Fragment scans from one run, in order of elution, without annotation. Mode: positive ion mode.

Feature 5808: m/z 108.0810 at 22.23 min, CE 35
**dominant** 108.0810
**trace** 81.0453,74.9360,94.0532

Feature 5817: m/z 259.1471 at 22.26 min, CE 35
**dominant** 212.9761,235.9919,212.9887
**major** 236.0049,209.9672,230.9327
**minor** 253.9695,212.9619,75.9464,235.9706

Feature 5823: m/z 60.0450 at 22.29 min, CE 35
**dominant** 60.0451
**trace** 60.0815

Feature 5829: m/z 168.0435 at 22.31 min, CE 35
**dominant** 145.0276,102.0222,120.0326
**major** 163.0381,122.0119
**minor** 140.0220,168.0437,163.0200,84.0118
**trace** 104.0014

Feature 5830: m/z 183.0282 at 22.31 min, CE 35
**dominant** 155.0068,136.9964
**major** 178.0228,160.0123
**minor** 154.0102
**trace** 135.9919,118.9862,135.9998,110.0717,134.9989

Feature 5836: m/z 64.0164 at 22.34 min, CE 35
**dominant** 64.0189,57.7077,59.3615,58.0050,57.1303,54.3701

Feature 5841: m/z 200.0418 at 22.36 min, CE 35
**dominant** 177.0261
**major** 154.0099,150.9765,135.9997,159.0155,194.9873,176.9800,132.9660
**minor** 152.9735,176.9508

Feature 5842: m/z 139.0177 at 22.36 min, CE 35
**dominant** 56.9655
**major** 116.0020,97.9917,134.0126
**minor** 111.0919,131.9451,69.0203

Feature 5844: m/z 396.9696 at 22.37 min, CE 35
**dominant** 326.8860,370.8986
**major** 192.9895,234.0151,226.9377,71.1012,89.0914,57.0478

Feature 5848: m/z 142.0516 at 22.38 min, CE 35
**dominant** 136.9964
**major** 96.0528
**minor** 97.8974,99.9302

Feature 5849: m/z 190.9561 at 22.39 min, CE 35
**dominant** 190.9563
**trace** 101.2349,121.1994,102.3955,61.5576,84.3495,138.6340,70.8664,69.4757,69.4978

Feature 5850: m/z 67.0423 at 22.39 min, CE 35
**dominant** 67.0297
**major** 67.0377

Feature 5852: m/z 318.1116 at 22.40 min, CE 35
**dominant** 313.1063,290.0904,295.0957
**major** 248.0436
**minor** 254.0328,288.0742,272.0794,272.0441,270.0646,219.0172

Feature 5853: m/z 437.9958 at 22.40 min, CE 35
**dominant** 274.9597
**major** 409.0738,127.0989,79.0509,187.1238,221.1895,326.8867,293.2646,430.0918,50.0329

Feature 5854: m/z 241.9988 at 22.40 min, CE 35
**dominant** 195.9876,213.9985,218.9663
**major** 237.0147,219.0040,236.9472,213.9888
**minor** 236.9679,212.9982,194.9870

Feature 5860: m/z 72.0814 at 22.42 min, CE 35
**dominant** 72.0814
**minor** 55.0550
**trace** 57.0581,56.0503

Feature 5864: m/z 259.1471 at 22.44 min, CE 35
**dominant** 214.2563,212.9760
**major** 212.9885,235.9917,214.2694,209.9679,236.0048
**minor** 230.9321,230.9438,212.9620

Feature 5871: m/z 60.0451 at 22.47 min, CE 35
**dominant** 60.0451
**trace** 60.0815

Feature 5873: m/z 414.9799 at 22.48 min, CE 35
**dominant** 119.0857,251.9806,344.8873
**major** 406.3536,274.9977,229.9677,202.0300,148.9840

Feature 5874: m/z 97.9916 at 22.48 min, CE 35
**dominant** 56.9655

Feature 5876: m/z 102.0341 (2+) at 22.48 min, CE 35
**dominant** 60.9584,97.0080
**major** 79.0184,56.9655
**minor** 74.0970,88.0236,120.0238,74.0607,67.5104,58.0658

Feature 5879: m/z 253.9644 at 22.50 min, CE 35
**dominant** 230.9487,212.9382
**major** 248.9471
**minor** 253.9645
**trace** 138.0008

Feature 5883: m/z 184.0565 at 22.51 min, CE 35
**dominant** 156.0078,137.9973,161.0406
**major** 117.0510,179.0236,135.0614,155.0067,161.0133,136.9965,136.0454

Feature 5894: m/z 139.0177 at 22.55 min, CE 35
**dominant** 56.9655
**minor** 116.0021,134.0126,97.9918,111.0920,137.1525,89.9518,80.1037

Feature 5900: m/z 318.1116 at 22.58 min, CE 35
**dominant** 313.1063,290.0903,295.0958
**major** 248.0436,254.0332
**minor** 272.0433,270.0640,272.0797,230.0331,288.0740

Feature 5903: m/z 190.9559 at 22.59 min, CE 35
**dominant** 190.9563
**trace** 75.9012,127.0992,124.0320,91.0053,93.0919

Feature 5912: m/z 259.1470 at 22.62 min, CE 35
**dominant** 212.9764,235.9920,212.9888
**major** 236.0047,230.9439,230.9326
**minor** 209.9677,253.9810,194.9780,212.9656

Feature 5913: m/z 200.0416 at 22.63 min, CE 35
**dominant** 177.0264,150.9765,176.9802,154.0101
**major** 135.9998,159.0156,194.9875,132.9661,152.9739,176.9510

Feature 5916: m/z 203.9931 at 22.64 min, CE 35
**dominant** 154.9980,178.0140
**major** 173.0087
**minor** 180.9090,198.9193,136.9501,136.9878,162.9295,160.0035,201.0308

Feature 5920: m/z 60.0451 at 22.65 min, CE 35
**dominant** 60.0451
**trace** 60.0815

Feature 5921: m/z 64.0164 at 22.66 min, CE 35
**dominant** 59.6883,60.4546,57.2578

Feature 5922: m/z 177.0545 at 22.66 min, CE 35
**dominant** 149.0233
**trace** 121.0286

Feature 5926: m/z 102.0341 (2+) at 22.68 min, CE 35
**dominant** 97.0080,60.9584
**major** 79.0184,56.9655,88.0237
**minor** 74.0970,120.0238,67.5105,74.0606,76.5157

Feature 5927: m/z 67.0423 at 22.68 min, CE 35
**dominant** 67.0424,56.5060,54.5780,51.5618,51.3899

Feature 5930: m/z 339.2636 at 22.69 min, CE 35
**dominant** 276.1956
**major** 312.9090,161.0960,266.9574,234.1847,282.9352
**minor** 304.9166,248.9463,220.1331,286.9063

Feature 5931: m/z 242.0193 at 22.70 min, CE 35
**dominant** 195.9875,213.9986,218.9654
**major** 219.0032,237.0147,236.9471,215.8057,215.8191,213.9889
**minor** 236.9683

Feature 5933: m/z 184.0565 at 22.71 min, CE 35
**dominant** 156.0076,137.9972,161.0407
**major** 179.0236,117.0511,155.0068,136.0455,135.0615,161.0129,118.0352

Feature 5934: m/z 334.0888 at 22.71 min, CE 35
**dominant** 288.0571,306.0677
**minor** 311.0727,286.0421,329.0853,310.9158,304.0526,226.9424,68.0876
**trace** 115.0627

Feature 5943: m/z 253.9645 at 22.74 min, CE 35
**dominant** 230.9487,212.9382
**major** 248.9463
**minor** 253.9651,220.1685
**trace** 142.1569,194.1315,57.0028

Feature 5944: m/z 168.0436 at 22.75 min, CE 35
**dominant** 145.0276,102.0222,120.0325
**major** 163.0380,122.0118
**minor** 140.0221,168.0432,84.0118
**trace** 78.0224,126.0774

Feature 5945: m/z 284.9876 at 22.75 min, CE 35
**dominant** 214.1721
**minor** 128.9536,173.9922,132.9662,258.9467,232.9075,83.0173,75.9392,116.8845

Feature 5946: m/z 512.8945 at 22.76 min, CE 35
**dominant** 264.9247,282.9346,306.2200,72.8961,378.3405,123.1198,137.1757,152.8832

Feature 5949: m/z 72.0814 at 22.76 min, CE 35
**dominant** 72.0814
**minor** 55.0550,57.0580

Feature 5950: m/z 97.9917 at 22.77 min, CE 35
**dominant** 56.9655

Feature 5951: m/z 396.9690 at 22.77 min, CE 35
**dominant** 326.8857,216.0047,210.9993,192.9891,370.8976
**major** 147.0921,100.9274,96.0746

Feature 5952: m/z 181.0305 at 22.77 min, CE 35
**dominant** 153.0093,134.9988
**major** 176.0253,158.0148
**trace** 116.9884,181.0308

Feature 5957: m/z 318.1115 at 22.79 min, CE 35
**dominant** 313.1060,290.0901,295.0955
**major** 248.0435,254.0326
**minor** 270.0640,216.8360,288.0746,272.0795,272.0427

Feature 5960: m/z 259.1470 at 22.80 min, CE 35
**dominant** 212.9759,212.9884
**major** 235.9917,236.0043,230.9327
**minor** 248.9435,99.9232,209.9673,187.7914,235.9706

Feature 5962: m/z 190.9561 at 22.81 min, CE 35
**dominant** 190.9562
**trace** 127.0174,131.0852,64.0723

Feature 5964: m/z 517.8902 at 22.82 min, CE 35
**dominant** 336.8990,489.7693,345.7864,279.0564,139.1299,174.9589,62.0899,73.0278

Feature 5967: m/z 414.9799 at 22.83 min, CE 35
**dominant** 251.9801,220.2481,220.2361
**major** 344.8848,278.1381,257.8425,406.2222,93.0882,66.9004,272.0091

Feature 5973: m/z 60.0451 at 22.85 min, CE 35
**dominant** 60.0451
**trace** 60.0815

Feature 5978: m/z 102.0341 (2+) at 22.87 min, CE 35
**dominant** 60.9584,97.0079
**major** 79.0184
**minor** 88.0236,56.9655,120.0237,74.0970,74.0606,67.5105,78.9976

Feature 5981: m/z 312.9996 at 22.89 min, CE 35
**dominant** 286.9055,176.0253,304.9167,217.8286
**major** 158.0146,199.0413,134.9992,91.0546,289.9411,153.0094

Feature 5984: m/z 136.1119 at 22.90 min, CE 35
**dominant** 136.1120
**trace** 121.0888

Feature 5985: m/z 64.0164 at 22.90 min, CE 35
**dominant** 63.8688

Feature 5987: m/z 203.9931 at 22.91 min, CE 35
**dominant** 154.9979,178.0139
**major** 173.0084
**minor** 180.9089,198.9193,136.9872
**trace** 160.0030,180.9917,199.0024,136.9494

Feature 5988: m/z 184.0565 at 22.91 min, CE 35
**dominant** 161.0407,156.0077,137.9972
**major** 117.0511,179.0238,161.0132,118.0350,155.0066,179.0513,136.0455

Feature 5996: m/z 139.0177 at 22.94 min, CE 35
**dominant** 56.9655
**major** 116.0020,134.0124
**minor** 97.9918

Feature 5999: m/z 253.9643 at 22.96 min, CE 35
**dominant** 230.9487,212.9382
**major** 248.9464
**minor** 253.9640
**trace** 225.7469,63.9674,64.0057,63.9878,251.7159,63.9091

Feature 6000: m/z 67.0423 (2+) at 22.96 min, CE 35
**dominant** 67.0423,122.9053,89.4147,57.3645,53.4456,76.7269,71.9954,122.2871,59.2877,124.3455

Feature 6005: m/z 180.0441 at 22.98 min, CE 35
**dominant** 153.0093,134.9988
**major** 176.0253,158.0147
**trace** 116.9885

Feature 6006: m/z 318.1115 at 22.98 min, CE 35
**dominant** 313.1062,295.0956,290.0901
**major** 248.0435
**minor** 254.0329,270.0644,288.0747,272.0437,272.0801,230.0330

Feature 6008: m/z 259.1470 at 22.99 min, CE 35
**dominant** 212.9886,216.8360,212.9763
**major** 236.0047,235.9919,209.9676
**minor** 230.9439,230.9992,191.9576,230.9326

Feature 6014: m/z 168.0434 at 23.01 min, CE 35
**dominant** 145.0276,102.0222,120.0326
**major** 163.0381,122.0119
**minor** 140.0221,168.0436,84.0119
**trace** 163.0198,104.0015

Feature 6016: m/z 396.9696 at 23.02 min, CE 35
**dominant** 370.8997,326.8867,210.9998,301.9751,192.9896,216.0050,234.0156
**major** 380.2050,390.6993,211.1159

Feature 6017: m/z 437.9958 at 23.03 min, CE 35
**dominant** 274.9599
**major** 76.1034,54.0461,370.8779,240.1703,352.9097,53.0190

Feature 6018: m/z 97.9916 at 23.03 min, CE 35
**dominant** 56.9655

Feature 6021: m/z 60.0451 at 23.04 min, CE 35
**dominant** 60.0451
**trace** 60.0815

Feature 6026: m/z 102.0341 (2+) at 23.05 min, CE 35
**dominant** 97.0080,60.9584
**major** 79.0185
**minor** 120.0237,56.9655,74.0970,74.0606,88.0236,67.5106,58.0659

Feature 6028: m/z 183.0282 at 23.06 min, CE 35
**dominant** 155.0067,136.9963
**major** 178.0227,160.0122
**trace** 154.0101,153.0094,135.9997,118.9862,134.9987,135.9918

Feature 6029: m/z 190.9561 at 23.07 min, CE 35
**dominant** 190.9562
**trace** 56.0146,138.1279,117.0740,169.1402,139.0627,116.0704

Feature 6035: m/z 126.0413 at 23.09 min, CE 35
**dominant** 102.0223,121.0151,101.0253,103.0256
**major** 119.0356,121.0359,120.0327
**minor** 85.0513,84.9601,100.0244

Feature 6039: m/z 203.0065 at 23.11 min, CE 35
**dominant** 179.9907,198.0016,128.9535,197.9916
**major** 174.9853,100.0248,179.9814,156.9749,118.0352
**minor** 156.9960

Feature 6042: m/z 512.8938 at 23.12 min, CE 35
**dominant** 282.9353,310.9096
**major** 425.8199,109.0766,457.1758,140.1331,437.1359,226.9525,479.5191,81.0038

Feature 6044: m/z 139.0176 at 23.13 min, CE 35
**dominant** 56.9656
**major** 116.0023,134.0128
**minor** 97.9918,122.9040,63.0522

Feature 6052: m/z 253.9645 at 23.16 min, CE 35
**dominant** 212.9380,230.9486
**major** 248.9468
**minor** 253.9641
**trace** 224.9247,110.8991,80.0976,75.9014,60.9783,161.8344

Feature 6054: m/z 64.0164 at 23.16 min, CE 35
**dominant** 55.1854,59.1903,57.2936,57.3620,57.3697,51.6522

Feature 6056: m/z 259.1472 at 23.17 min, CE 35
**dominant** 212.9884,215.9695,212.9762,209.9673
**major** 236.0044,235.9918,215.9821,248.9432
**minor** 230.9323,194.9779

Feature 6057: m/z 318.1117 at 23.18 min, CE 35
**dominant** 313.1061,290.0902,295.0955
**major** 248.0434,254.0328
**minor** 270.0642,272.0797,272.0435,230.0331,288.0743

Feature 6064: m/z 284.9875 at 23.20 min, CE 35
**dominant** 173.9927,150.9764,132.9661
**major** 225.7728,214.9712,128.9539,124.0753,78.9555,251.2002,142.1238

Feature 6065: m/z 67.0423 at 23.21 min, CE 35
**dominant** 67.0423,51.9176,55.6209,59.5950

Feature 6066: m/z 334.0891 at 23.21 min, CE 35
**dominant** 288.0572,306.0676
**minor** 286.0414,304.0518,311.0731,270.0465,329.0830,216.9848
**trace** 246.0104,114.9640

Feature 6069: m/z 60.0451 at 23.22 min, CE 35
**dominant** 60.0451

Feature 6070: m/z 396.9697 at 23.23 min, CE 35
**dominant** 326.8859,192.9896,216.0051
**major** 210.9998,370.8987,301.9771,234.0155,280.9020,271.9285,90.8905

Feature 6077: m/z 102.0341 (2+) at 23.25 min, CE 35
**dominant** 60.9584,97.0079
**minor** 56.9655,79.0185,88.0236,74.0970,120.0238,74.0607,120.0326,76.5156

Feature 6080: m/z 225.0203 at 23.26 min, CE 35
**dominant** 176.0254,158.0149
**major** 153.0094,134.9989
**minor** 96.0812,181.0310,179.0055,199.0414,116.9886,208.1810

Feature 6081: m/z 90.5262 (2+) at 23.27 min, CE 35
**dominant** 72.0815
**major** 56.9656
**minor** 76.5158,67.5105,79.0184,73.0848,88.0236,70.0657
**trace** 85.5209,73.0404

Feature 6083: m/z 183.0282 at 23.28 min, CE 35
**dominant** 155.0066,136.9962
**major** 178.0225,160.0121
**minor** 154.0101
**trace** 118.9860,160.0623,153.0092,135.9994,135.9915

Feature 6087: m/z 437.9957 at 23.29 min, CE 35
**dominant** 274.9591
**major** 225.1175,404.0398,139.0529
**minor** 133.9225

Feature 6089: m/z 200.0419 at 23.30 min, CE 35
**dominant** 177.0262,154.0101
**major** 150.9764,194.9869,135.9996,159.0160,132.9657,176.9801
**minor** 135.9917,168.9866

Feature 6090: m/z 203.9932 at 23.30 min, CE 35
**dominant** 154.9980,178.0139
**major** 173.0086
**minor** 180.9088,198.9188,180.9914
**trace** 196.0247,198.9878,136.9875,201.0303

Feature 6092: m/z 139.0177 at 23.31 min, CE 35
**dominant** 56.9655
**major** 134.0125,116.0019,97.9916

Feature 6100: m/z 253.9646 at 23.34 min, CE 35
**dominant** 212.9383,230.9489
**major** 248.9465
**minor** 219.1038,253.9645,219.0908
**trace** 129.8630,157.8291,238.2854

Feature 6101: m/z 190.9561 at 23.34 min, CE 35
**dominant** 190.9563
**trace** 117.0743,154.9354,134.8771,128.0654,154.9675

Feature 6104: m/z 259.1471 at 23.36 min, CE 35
**dominant** 212.9883,209.9677
**major** 212.9761,236.0045,235.9916,191.9573,230.9326,212.9523
**minor** 196.8165,126.8648

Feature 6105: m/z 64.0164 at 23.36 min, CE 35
**dominant** 61.6798,61.6935

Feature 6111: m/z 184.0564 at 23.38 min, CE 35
**dominant** 156.0076,161.0406,137.9973,117.0511
**major** 135.0614,179.0238,136.0455,118.0351,136.9963,155.0069

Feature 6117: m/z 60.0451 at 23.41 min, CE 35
**dominant** 60.0451
**trace** 60.0815

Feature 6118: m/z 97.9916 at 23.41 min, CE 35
**dominant** 56.9655

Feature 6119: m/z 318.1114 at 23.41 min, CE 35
**dominant** 313.1062,290.0902,295.0956
**major** 248.0435
**minor** 254.0328,270.0641,288.0748,272.0795,272.0436,230.0326

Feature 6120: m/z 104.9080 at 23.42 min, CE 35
**dominant** 104.9081
**trace** 95.0497,87.0558,72.8020,59.6811,94.3659,55.2675,57.2058,57.3628,61.6770

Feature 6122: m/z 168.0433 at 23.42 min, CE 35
**dominant** 145.0276,102.0223,120.0326
**major** 163.0381,122.0118
**minor** 140.0222,84.0118,168.0435
**trace** 125.0378,143.0484

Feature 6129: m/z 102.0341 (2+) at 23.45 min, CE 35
**dominant** 60.9584,97.0079
**major** 79.0184
**minor** 56.9655,88.0236,120.0236,74.0970,74.0606,67.5105,120.0326

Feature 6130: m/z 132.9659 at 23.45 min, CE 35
**dominant** 72.0814
**major** 88.0219,69.4740
**minor** 67.4062,66.7566,69.5341,66.6889,122.8575,68.7095,72.4409

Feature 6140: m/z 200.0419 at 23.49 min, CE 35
**dominant** 177.0261,150.9764,135.9995
**major** 154.0100,159.0156,132.9657,194.9864,134.0123,176.9797
**minor** 135.9916

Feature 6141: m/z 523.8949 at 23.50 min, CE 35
**dominant** 272.9619,222.2079
**major** 224.0877,448.8374,373.4616,161.8510,304.7171,491.8369,64.0581,395.3319

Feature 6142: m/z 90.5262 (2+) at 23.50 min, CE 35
**dominant** 72.0814
**major** 56.9656
**minor** 76.5158,67.5106,79.0184,73.0847,85.5209,88.0236
**trace** 70.0657,165.7722

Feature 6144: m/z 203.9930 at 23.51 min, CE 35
**dominant** 154.9981,178.0140
**major** 173.0088
**minor** 180.9088,198.9194,180.9772
**trace** 136.9876,160.0040,160.0119,199.0024

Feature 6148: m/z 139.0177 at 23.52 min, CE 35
**dominant** 56.9655
**major** 134.0124,116.0020,97.9917

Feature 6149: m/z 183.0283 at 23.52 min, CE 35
**dominant** 155.0068,136.9963
**major** 178.0227,160.0122
**trace** 118.9860,154.0099,153.0098,135.9913,135.9996,134.9989

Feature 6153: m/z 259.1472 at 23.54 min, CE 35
**dominant** 212.9762,235.9919,219.0923,212.9886
**major** 209.9676,236.0040
**minor** 230.9993,188.1145,118.0838,107.0329

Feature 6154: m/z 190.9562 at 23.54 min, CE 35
**dominant** 190.9563
**trace** 83.9757,172.9461,189.2067,53.0086

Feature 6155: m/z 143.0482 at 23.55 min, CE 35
**dominant** 120.0238
**minor** 136.0454,95.0495,118.0350,138.0341,97.0079,137.9980,102.0222,117.0510,60.9583

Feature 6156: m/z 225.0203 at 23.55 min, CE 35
**dominant** 176.0253,158.0148,134.9988,153.0093
**minor** 179.0051,199.0413,181.0307,96.0812
**trace** 208.1805,175.9920

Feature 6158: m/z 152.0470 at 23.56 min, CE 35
**dominant** 152.0472
**minor** 59.0737,58.0659
**trace** 129.0202,110.0717,143.8196,106.1171,67.0821,81.0057

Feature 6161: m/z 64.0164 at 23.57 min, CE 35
**dominant** 61.8003,60.9007,50.1734,54.6792,60.2939,52.3671,50.2427,60.1274

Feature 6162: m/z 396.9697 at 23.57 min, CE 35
**dominant** 326.8860,210.9998,370.8984,192.9892,216.0051
**major** 127.1474,370.8744,99.0291,179.0037,342.8032

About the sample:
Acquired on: Q Exactive
Study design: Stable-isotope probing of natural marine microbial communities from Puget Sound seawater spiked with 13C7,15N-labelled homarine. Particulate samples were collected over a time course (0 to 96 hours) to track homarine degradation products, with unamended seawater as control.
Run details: time: 48 hours; setting: Puget Sound seawater, 8 m depth, summer; method: HILIC positive mode DDA; material: marine particulate matter on filter; latitude and longitude as deposited: 48.15 N, 123.01 W; treatment: 13C7,15N-labelled homarine; dose: 90 nM
Title: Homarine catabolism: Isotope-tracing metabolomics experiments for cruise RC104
